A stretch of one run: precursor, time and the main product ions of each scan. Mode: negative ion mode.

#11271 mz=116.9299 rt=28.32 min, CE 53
MZ=54.0675, ab=89; MZ=81.9741, ab=95; MZ=90.0191, ab=96; MZ=101.1162, ab=100

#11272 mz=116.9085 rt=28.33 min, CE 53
MZ=60.9955, ab=14; MZ=73.0297, ab=21; MZ=99.9268, ab=100

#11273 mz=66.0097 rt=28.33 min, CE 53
MZ=57.7292, ab=6; MZ=59.2550, ab=6; MZ=66.0097, ab=100

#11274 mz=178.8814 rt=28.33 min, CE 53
MZ=52.4568, ab=30; MZ=57.9756, ab=100; MZ=76.8416, ab=28; MZ=85.2521, ab=27; MZ=89.3697, ab=36; MZ=91.9715, ab=30; MZ=109.5925, ab=32; MZ=142.4180, ab=34; MZ=151.1339, ab=31; MZ=168.6496, ab=32

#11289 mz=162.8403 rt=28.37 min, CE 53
MZ=58.2431, ab=5; MZ=90.1220, ab=6; MZ=144.6056, ab=6; MZ=162.8402, ab=100

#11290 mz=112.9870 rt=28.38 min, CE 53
MZ=68.9960, ab=100; MZ=78.4978, ab=27; MZ=85.0088, ab=31; MZ=86.5341, ab=29; MZ=87.2124, ab=33; MZ=94.7020, ab=33; MZ=95.9905, ab=31; MZ=106.7879, ab=30

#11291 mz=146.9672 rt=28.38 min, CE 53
MZ=54.7665, ab=3; MZ=61.9883, ab=100; MZ=66.9846, ab=3; MZ=67.0646, ab=3; MZ=68.8628, ab=4; MZ=116.5080, ab=4; MZ=124.6670, ab=4

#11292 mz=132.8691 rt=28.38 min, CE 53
MZ=51.2129, ab=21; MZ=52.3926, ab=21; MZ=55.1550, ab=24; MZ=59.2461, ab=20; MZ=84.1272, ab=20; MZ=86.1916, ab=22; MZ=91.9748, ab=26; MZ=112.2385, ab=23; MZ=132.8691, ab=100

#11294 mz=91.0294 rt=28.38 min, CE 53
MZ=53.0167, ab=46; MZ=66.0491, ab=46; MZ=78.9989, ab=43; MZ=91.0293, ab=100

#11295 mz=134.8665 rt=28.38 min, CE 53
MZ=52.0327, ab=20; MZ=55.0336, ab=18; MZ=83.0306, ab=19; MZ=94.0067, ab=22; MZ=103.9725, ab=23; MZ=105.0092, ab=19; MZ=105.9126, ab=23; MZ=134.8670, ab=100

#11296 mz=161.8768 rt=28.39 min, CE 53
MZ=78.0940, ab=67; MZ=91.9736, ab=87; MZ=108.1043, ab=74; MZ=128.0471, ab=66; MZ=143.8667, ab=100; MZ=158.0720, ab=75

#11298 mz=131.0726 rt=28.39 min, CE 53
MZ=51.5943, ab=67; MZ=67.8393, ab=71; MZ=80.4894, ab=72; MZ=86.9396, ab=83; MZ=126.6428, ab=100

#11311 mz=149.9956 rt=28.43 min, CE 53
MZ=53.7628, ab=55; MZ=80.5566, ab=60; MZ=82.1395, ab=56; MZ=105.1131, ab=70; MZ=106.0062, ab=71; MZ=149.9956, ab=100

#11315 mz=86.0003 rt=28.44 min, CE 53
MZ=50.1863, ab=22; MZ=56.2495, ab=28; MZ=56.8853, ab=25; MZ=68.2744, ab=30; MZ=78.5057, ab=27; MZ=86.0002, ab=100

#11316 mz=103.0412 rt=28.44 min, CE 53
MZ=57.0344, ab=100; MZ=62.8036, ab=65; MZ=67.6863, ab=52; MZ=71.5963, ab=60; MZ=82.7027, ab=75; MZ=103.0414, ab=94

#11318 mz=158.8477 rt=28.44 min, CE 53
MZ=91.9746, ab=100; MZ=114.1755, ab=76; MZ=126.0613, ab=86; MZ=135.2049, ab=77; MZ=155.2237, ab=73; MZ=158.8494, ab=80

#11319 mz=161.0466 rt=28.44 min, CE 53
MZ=53.1636, ab=79; MZ=64.0540, ab=78; MZ=88.1426, ab=95; MZ=105.0185, ab=98; MZ=126.4585, ab=100

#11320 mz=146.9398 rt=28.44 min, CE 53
MZ=61.9883, ab=100; MZ=69.0634, ab=4; MZ=89.0253, ab=4; MZ=91.9740, ab=5

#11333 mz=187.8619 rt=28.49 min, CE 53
MZ=53.8996, ab=12; MZ=61.9882, ab=100; MZ=141.8692, ab=98; MZ=159.8804, ab=64

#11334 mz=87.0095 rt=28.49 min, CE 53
MZ=51.9725, ab=70; MZ=54.2831, ab=71; MZ=60.2216, ab=100; MZ=61.9333, ab=74; MZ=75.8495, ab=81; MZ=81.7241, ab=100

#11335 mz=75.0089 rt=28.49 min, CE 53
MZ=73.2458, ab=22; MZ=75.0090, ab=100

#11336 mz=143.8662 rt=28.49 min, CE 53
MZ=59.3168, ab=93; MZ=87.5445, ab=81; MZ=87.7319, ab=100; MZ=129.0516, ab=97

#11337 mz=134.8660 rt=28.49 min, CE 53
MZ=58.3233, ab=22; MZ=69.7018, ab=26; MZ=115.7134, ab=31; MZ=134.8668, ab=100

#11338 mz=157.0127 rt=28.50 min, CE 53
MZ=50.7609, ab=55; MZ=60.2036, ab=50; MZ=63.3752, ab=50; MZ=89.0251, ab=100; MZ=92.8879, ab=50

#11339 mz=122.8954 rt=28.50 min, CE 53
MZ=52.0415, ab=89; MZ=55.3481, ab=87; MZ=56.1563, ab=82; MZ=57.1640, ab=88; MZ=59.1023, ab=90; MZ=67.1528, ab=96; MZ=72.4696, ab=91; MZ=74.4198, ab=100; MZ=91.4120, ab=99

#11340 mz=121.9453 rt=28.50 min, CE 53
MZ=61.9882, ab=100; MZ=82.1651, ab=27; MZ=109.3570, ab=27

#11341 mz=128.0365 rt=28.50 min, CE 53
MZ=67.7439, ab=72; MZ=74.7494, ab=87; MZ=82.9375, ab=76; MZ=128.0373, ab=100

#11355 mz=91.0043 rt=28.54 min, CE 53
MZ=70.9264, ab=99; MZ=80.9315, ab=100; MZ=81.8818, ab=100

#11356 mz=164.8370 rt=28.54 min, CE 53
MZ=52.6496, ab=21; MZ=53.3376, ab=23; MZ=54.7700, ab=24; MZ=89.4074, ab=26; MZ=101.6293, ab=27; MZ=127.0495, ab=31; MZ=128.8007, ab=27; MZ=164.8372, ab=100

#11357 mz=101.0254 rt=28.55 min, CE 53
MZ=53.0469, ab=84; MZ=58.6084, ab=89; MZ=73.4061, ab=93; MZ=84.5419, ab=100

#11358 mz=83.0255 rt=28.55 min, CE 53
MZ=60.2753, ab=34; MZ=83.0256, ab=100

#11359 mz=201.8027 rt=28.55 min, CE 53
MZ=51.0925, ab=48; MZ=52.3739, ab=45; MZ=54.0921, ab=45; MZ=57.2510, ab=51; MZ=68.9979, ab=54; MZ=81.2396, ab=57; MZ=112.1603, ab=50; MZ=126.9753, ab=57; MZ=164.8373, ab=100

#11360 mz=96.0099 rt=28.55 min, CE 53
MZ=50.0032, ab=100; MZ=50.0637, ab=45; MZ=54.3579, ab=48; MZ=58.3786, ab=55; MZ=60.5045, ab=60; MZ=69.7768, ab=55; MZ=72.0209, ab=62

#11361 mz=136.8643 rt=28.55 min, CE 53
MZ=93.0357, ab=100; MZ=111.9926, ab=28

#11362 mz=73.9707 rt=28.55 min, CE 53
MZ=57.3339, ab=91; MZ=69.7373, ab=100

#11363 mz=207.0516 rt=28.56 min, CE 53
MZ=67.5450, ab=91; MZ=74.4101, ab=100; MZ=126.3292, ab=100

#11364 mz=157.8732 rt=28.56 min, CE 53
MZ=57.9754, ab=100; MZ=78.1055, ab=38; MZ=78.1098, ab=34; MZ=88.9162, ab=32; MZ=98.0352, ab=41; MZ=133.1224, ab=38

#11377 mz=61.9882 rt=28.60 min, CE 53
MZ=61.9883, ab=100

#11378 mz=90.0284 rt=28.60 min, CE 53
MZ=53.3021, ab=12; MZ=56.0623, ab=11; MZ=63.5224, ab=12; MZ=66.7011, ab=11; MZ=69.5119, ab=12; MZ=77.4768, ab=12; MZ=78.9536, ab=14; MZ=90.0285, ab=100

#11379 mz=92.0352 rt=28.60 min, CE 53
MZ=64.1060, ab=17; MZ=68.8058, ab=16; MZ=92.0350, ab=100

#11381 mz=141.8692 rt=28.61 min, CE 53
MZ=53.0549, ab=49; MZ=67.0345, ab=60; MZ=87.0110, ab=57; MZ=96.8834, ab=52; MZ=141.8692, ab=100

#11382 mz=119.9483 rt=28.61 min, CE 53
MZ=61.9882, ab=100; MZ=74.9799, ab=8; MZ=91.2681, ab=8; MZ=109.5926, ab=7

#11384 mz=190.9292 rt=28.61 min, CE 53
MZ=53.7442, ab=66; MZ=65.5183, ab=69; MZ=66.7042, ab=70; MZ=67.2380, ab=69; MZ=103.6381, ab=87; MZ=183.6410, ab=81; MZ=187.5315, ab=100

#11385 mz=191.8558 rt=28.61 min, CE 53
MZ=67.5217, ab=92; MZ=67.8878, ab=91; MZ=69.2217, ab=84; MZ=97.7482, ab=81; MZ=102.3257, ab=83; MZ=110.0066, ab=86; MZ=120.6653, ab=100; MZ=126.3601, ab=95; MZ=128.0363, ab=89; MZ=143.5971, ab=92

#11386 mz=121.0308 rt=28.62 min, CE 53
MZ=51.3464, ab=48; MZ=53.0488, ab=58; MZ=62.4758, ab=52; MZ=67.8034, ab=60; MZ=68.9275, ab=53; MZ=82.1745, ab=71; MZ=85.6848, ab=66; MZ=100.6473, ab=62; MZ=121.0306, ab=100

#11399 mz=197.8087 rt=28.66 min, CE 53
MZ=52.5673, ab=5; MZ=59.1780, ab=5; MZ=86.7414, ab=6; MZ=102.3357, ab=7; MZ=160.8436, ab=39; MZ=162.8403, ab=100; MZ=195.4991, ab=7; MZ=197.8091, ab=40

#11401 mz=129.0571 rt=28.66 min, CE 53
MZ=54.8751, ab=72; MZ=76.7466, ab=79; MZ=87.3793, ab=72; MZ=122.7602, ab=100

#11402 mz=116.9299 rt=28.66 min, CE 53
MZ=51.4288, ab=17; MZ=56.7887, ab=17; MZ=67.7402, ab=17; MZ=73.0299, ab=22; MZ=76.7318, ab=19; MZ=99.9269, ab=100; MZ=105.2536, ab=18; MZ=116.9299, ab=78

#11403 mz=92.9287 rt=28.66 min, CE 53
MZ=54.6626, ab=46; MZ=65.0145, ab=100; MZ=72.0435, ab=52; MZ=72.3400, ab=57

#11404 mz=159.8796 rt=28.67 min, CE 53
MZ=61.9143, ab=82; MZ=66.7391, ab=92; MZ=71.1834, ab=94; MZ=85.2842, ab=79; MZ=95.7083, ab=100; MZ=118.3488, ab=91; MZ=129.0593, ab=89; MZ=147.2627, ab=94; MZ=147.7144, ab=97; MZ=156.9570, ab=88

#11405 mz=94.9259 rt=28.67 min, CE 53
MZ=52.8400, ab=100; MZ=65.5416, ab=99; MZ=69.1161, ab=88; MZ=75.4757, ab=94; MZ=87.7758, ab=100; MZ=90.1081, ab=94

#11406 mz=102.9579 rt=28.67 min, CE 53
MZ=53.4990, ab=81; MZ=61.6187, ab=96; MZ=68.0953, ab=85; MZ=81.5800, ab=96; MZ=86.2212, ab=100

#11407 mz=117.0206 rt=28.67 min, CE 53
MZ=56.8333, ab=16; MZ=68.1348, ab=16; MZ=73.0298, ab=21; MZ=99.9267, ab=100; MZ=112.4119, ab=20

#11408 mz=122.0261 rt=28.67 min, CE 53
MZ=61.9881, ab=100; MZ=104.9105, ab=26; MZ=107.2904, ab=27

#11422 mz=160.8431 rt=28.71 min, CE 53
MZ=50.5271, ab=7; MZ=52.7837, ab=7; MZ=54.2316, ab=6; MZ=59.1159, ab=7; MZ=59.8437, ab=8; MZ=67.3668, ab=8; MZ=69.6340, ab=7; MZ=91.9749, ab=9; MZ=160.8435, ab=100

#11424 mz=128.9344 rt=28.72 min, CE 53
MZ=75.7928, ab=96; MZ=80.0874, ab=100; MZ=85.8663, ab=95; MZ=98.7886, ab=100; MZ=104.9451, ab=98

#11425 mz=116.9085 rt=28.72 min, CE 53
MZ=58.9917, ab=15; MZ=66.0670, ab=15; MZ=99.9268, ab=100

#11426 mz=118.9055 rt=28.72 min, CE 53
MZ=50.3477, ab=89; MZ=52.6645, ab=72; MZ=65.6137, ab=85; MZ=71.4693, ab=85; MZ=75.2836, ab=100; MZ=88.5969, ab=95

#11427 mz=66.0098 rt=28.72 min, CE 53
MZ=50.4101, ab=4; MZ=51.5677, ab=4; MZ=53.6094, ab=4; MZ=55.5101, ab=4; MZ=66.0098, ab=100

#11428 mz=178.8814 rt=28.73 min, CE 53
MZ=57.9756, ab=100; MZ=68.9990, ab=54; MZ=85.0649, ab=66; MZ=143.1283, ab=59; MZ=178.8815, ab=60

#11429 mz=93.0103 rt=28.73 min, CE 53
MZ=57.9166, ab=44; MZ=65.0145, ab=100; MZ=65.9982, ab=54; MZ=81.0405, ab=57; MZ=93.0105, ab=81

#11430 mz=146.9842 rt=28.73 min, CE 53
MZ=61.9882, ab=100; MZ=77.1008, ab=4; MZ=122.3081, ab=3; MZ=126.4095, ab=4

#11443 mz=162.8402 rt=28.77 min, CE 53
MZ=51.1103, ab=12; MZ=54.4874, ab=12; MZ=70.3242, ab=13; MZ=95.7411, ab=14; MZ=97.7960, ab=16; MZ=162.8404, ab=100

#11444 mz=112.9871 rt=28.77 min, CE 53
MZ=53.7792, ab=15; MZ=68.9958, ab=100; MZ=91.9758, ab=18; MZ=107.0557, ab=18

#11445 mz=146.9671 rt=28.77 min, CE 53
MZ=58.0314, ab=3; MZ=61.9883, ab=100; MZ=77.0271, ab=4; MZ=89.0256, ab=4; MZ=105.8788, ab=4

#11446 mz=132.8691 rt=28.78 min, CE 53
MZ=63.5239, ab=32; MZ=83.1376, ab=33; MZ=99.8363, ab=36; MZ=123.7969, ab=37; MZ=125.9931, ab=54; MZ=129.1345, ab=38; MZ=132.8695, ab=100

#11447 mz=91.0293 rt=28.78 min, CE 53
MZ=53.3467, ab=72; MZ=83.1897, ab=100

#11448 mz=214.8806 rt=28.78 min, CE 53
MZ=54.1431, ab=94; MZ=67.6452, ab=90; MZ=72.2485, ab=100; MZ=81.1162, ab=93

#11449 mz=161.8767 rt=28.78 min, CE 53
MZ=52.5061, ab=76; MZ=55.3528, ab=78; MZ=56.6867, ab=88; MZ=66.2882, ab=86; MZ=81.0239, ab=99; MZ=83.4974, ab=93; MZ=101.9702, ab=86; MZ=161.8774, ab=100

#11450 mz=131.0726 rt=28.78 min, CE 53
MZ=54.4783, ab=70; MZ=55.1970, ab=73; MZ=61.3737, ab=75; MZ=66.9464, ab=87; MZ=70.2638, ab=77; MZ=79.2362, ab=76; MZ=80.3367, ab=86; MZ=91.9756, ab=100; MZ=97.4875, ab=73; MZ=124.7029, ab=90

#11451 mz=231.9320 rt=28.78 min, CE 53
MZ=55.4119, ab=83; MZ=67.2280, ab=74; MZ=89.7713, ab=89; MZ=94.6315, ab=85; MZ=154.8121, ab=82; MZ=159.0739, ab=100

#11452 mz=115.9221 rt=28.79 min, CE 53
MZ=56.2792, ab=99; MZ=56.4811, ab=100; MZ=60.5895, ab=98; MZ=63.9716, ab=92

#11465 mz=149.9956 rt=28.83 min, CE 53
MZ=65.4109, ab=81; MZ=76.6037, ab=74; MZ=77.7034, ab=89; MZ=78.8478, ab=76; MZ=79.0661, ab=67; MZ=92.6260, ab=79; MZ=95.9494, ab=75; MZ=122.6251, ab=100; MZ=145.6564, ab=87

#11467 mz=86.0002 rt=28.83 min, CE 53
MZ=50.0270, ab=24; MZ=70.3040, ab=22; MZ=75.6824, ab=25; MZ=77.0905, ab=23; MZ=86.0003, ab=100

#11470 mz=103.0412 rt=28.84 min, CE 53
MZ=53.0275, ab=100; MZ=56.3356, ab=74; MZ=58.3533, ab=70; MZ=61.3008, ab=77; MZ=63.4807, ab=72; MZ=69.3619, ab=73; MZ=73.2606, ab=76; MZ=83.8680, ab=80; MZ=90.8881, ab=78

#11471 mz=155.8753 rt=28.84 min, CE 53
MZ=52.8673, ab=37; MZ=57.9755, ab=100; MZ=63.1729, ab=41; MZ=63.2894, ab=35

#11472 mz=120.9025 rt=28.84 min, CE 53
MZ=57.6421, ab=80; MZ=66.4951, ab=97; MZ=75.9273, ab=75; MZ=76.4020, ab=84; MZ=91.9762, ab=98; MZ=92.7481, ab=100; MZ=108.1545, ab=91; MZ=117.4625, ab=86; MZ=118.1783, ab=75

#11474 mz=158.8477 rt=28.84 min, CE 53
MZ=52.2255, ab=96; MZ=57.1089, ab=85; MZ=57.5644, ab=86; MZ=78.2595, ab=100; MZ=80.6602, ab=92

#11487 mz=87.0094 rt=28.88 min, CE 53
MZ=51.2868, ab=71; MZ=58.9615, ab=81; MZ=87.0092, ab=100

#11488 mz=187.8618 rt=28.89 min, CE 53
MZ=61.9883, ab=100; MZ=141.8692, ab=93; MZ=152.1552, ab=13; MZ=159.8804, ab=49; MZ=166.0020, ab=11

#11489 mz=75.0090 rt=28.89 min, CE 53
MZ=54.7058, ab=26; MZ=57.9010, ab=28; MZ=72.9934, ab=34; MZ=75.0091, ab=100

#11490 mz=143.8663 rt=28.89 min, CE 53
MZ=58.1660, ab=92; MZ=67.3029, ab=80; MZ=67.7894, ab=96; MZ=70.0710, ab=85; MZ=107.4760, ab=96; MZ=119.2551, ab=100; MZ=125.0752, ab=85

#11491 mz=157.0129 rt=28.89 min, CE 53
MZ=55.0173, ab=26; MZ=60.0657, ab=26; MZ=89.0251, ab=100; MZ=91.9751, ab=44; MZ=112.9804, ab=37

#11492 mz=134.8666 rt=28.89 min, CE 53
MZ=70.8789, ab=33; MZ=90.2742, ab=38; MZ=90.3300, ab=34; MZ=134.8667, ab=100

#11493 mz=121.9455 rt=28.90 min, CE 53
MZ=55.6897, ab=20; MZ=58.2249, ab=23; MZ=61.9885, ab=100; MZ=65.4629, ab=19; MZ=73.4279, ab=21; MZ=79.6172, ab=19; MZ=80.2582, ab=21; MZ=88.1019, ab=21; MZ=101.5555, ab=19; MZ=112.2539, ab=19

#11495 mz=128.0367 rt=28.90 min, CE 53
MZ=73.2387, ab=81; MZ=95.6133, ab=93; MZ=106.0292, ab=100; MZ=125.4890, ab=97

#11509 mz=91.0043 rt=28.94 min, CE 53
MZ=56.5677, ab=72; MZ=60.5229, ab=91; MZ=60.8295, ab=100; MZ=65.6705, ab=70; MZ=70.1677, ab=84; MZ=71.2261, ab=80; MZ=74.7011, ab=95

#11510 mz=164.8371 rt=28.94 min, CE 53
MZ=69.1222, ab=47; MZ=74.7668, ab=44; MZ=83.7547, ab=51; MZ=86.5439, ab=61; MZ=95.2324, ab=47; MZ=97.6035, ab=58; MZ=106.0615, ab=52; MZ=140.5853, ab=49; MZ=161.6606, ab=57; MZ=164.8372, ab=100

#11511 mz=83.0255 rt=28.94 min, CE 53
MZ=53.8649, ab=30; MZ=54.2482, ab=31; MZ=54.7547, ab=32; MZ=57.1658, ab=42; MZ=74.6246, ab=31; MZ=75.0391, ab=33; MZ=83.0255, ab=100

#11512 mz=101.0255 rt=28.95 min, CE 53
MZ=67.4409, ab=65; MZ=71.6299, ab=67; MZ=88.4750, ab=71; MZ=91.9748, ab=100; MZ=96.2022, ab=84

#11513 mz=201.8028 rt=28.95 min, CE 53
MZ=82.9149, ab=35; MZ=164.8371, ab=100; MZ=178.6975, ab=30

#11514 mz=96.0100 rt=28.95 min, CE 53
MZ=50.0033, ab=29; MZ=58.0807, ab=23; MZ=68.0141, ab=100; MZ=90.9891, ab=32

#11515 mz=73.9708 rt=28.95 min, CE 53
MZ=58.9335, ab=100

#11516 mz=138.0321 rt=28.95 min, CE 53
MZ=61.3527, ab=86; MZ=62.4175, ab=100; MZ=80.5043, ab=96; MZ=111.8605, ab=98

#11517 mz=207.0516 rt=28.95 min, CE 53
MZ=54.9284, ab=69; MZ=96.0084, ab=71; MZ=161.0466, ab=78; MZ=167.9173, ab=100

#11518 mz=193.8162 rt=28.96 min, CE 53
MZ=63.1897, ab=73; MZ=69.3530, ab=70; MZ=77.3150, ab=88; MZ=142.8627, ab=88; MZ=158.8474, ab=100; MZ=191.8122, ab=93

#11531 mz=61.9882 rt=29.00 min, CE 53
MZ=61.9883, ab=100

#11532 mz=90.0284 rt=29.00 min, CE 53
MZ=51.8620, ab=17; MZ=54.5546, ab=11; MZ=63.3941, ab=15; MZ=69.0955, ab=15; MZ=90.0285, ab=100

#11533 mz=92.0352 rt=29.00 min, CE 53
MZ=57.2103, ab=15; MZ=57.6462, ab=15; MZ=88.5814, ab=18; MZ=92.0356, ab=100

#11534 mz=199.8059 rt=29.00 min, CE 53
MZ=56.0734, ab=17; MZ=96.8842, ab=16; MZ=162.8407, ab=100; MZ=164.8375, ab=75; MZ=167.1237, ab=19; MZ=199.8060, ab=44

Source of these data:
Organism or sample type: Rattus norvegicus
Acquired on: Thermo Q Exactive Orbitrap
Study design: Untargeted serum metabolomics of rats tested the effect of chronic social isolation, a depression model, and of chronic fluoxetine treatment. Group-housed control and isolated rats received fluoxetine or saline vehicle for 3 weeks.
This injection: health: control (group housed); time: 3 weeks treatment; material: serum; dose: 15 mg/kg/day; treatment: fluoxetine
Title: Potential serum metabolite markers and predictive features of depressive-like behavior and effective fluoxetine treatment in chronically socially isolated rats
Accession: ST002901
